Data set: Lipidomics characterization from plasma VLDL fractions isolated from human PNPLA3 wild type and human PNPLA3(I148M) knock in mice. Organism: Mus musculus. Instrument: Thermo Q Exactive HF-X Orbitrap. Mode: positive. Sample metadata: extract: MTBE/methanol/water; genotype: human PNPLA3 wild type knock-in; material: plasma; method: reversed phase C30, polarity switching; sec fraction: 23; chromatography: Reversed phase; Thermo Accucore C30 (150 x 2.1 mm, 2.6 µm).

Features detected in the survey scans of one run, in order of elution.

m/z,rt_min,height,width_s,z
335.9783,19.04,1.2e5,25,-
740.5786,19.05,1.4e5,10,-
263.1866,19.05,1.3e5,9,-
275.1467,19.05,1.2e5,11,-
315.1226,19.05,1.2e5,12,-
220.9346,19.08,1.2e5,5,-
637.6250,19.10,1.5e5,18,-
672.6268,19.13,3.4e5,5,-
632.6350,19.13,2.4e5,4,-
240.1900,19.13,1.5e5,9,-
432.2384,19.13,1.4e5,18,-
281.2335,19.13,1.2e5,24,-
945.6950,19.14,4.1e5,6,1
744.6739,19.14,1.3e5,23,-
216.1457,19.14,1.2e5,5,-
210.0986,19.14,1.2e5,15,-
864.7083,19.15,3.0e5,12,1
385.2926,19.15,2.4e5,134,-
313.1168,19.15,2.3e5,62,-
413.3239,19.15,1.5e5,22,-
291.2538,19.15,1.5e5,293,-
341.1570,19.15,1.4e5,40,-
440.3856,19.15,1.3e5,6,-
325.2599,19.15,1.2e5,11,-
249.1461,19.15,1.2e5,10,-
518.2605,19.15,1.2e5,8,-
307.1880,19.15,1.2e5,9,-
705.5913,19.17,2.1e5,246,-
995.7106,19.17,1.8e5,4,-
365.1924,19.17,1.5e5,57,-
321.2643,19.17,1.4e5,7,-
204.1344,19.17,1.3e5,11,-
251.1254,19.17,1.2e5,9,-
1040.7716,19.18,2.4e5,5,-
914.7247,19.18,2.0e5,7,1
1017.8943,19.21,3.4e5,7,1
995.9125,19.21,2.6e5,6,1
222.1348,19.21,1.4e5,200,-
215.1391,19.21,1.2e5,6,-
263.1866,19.23,1.8e5,25,-
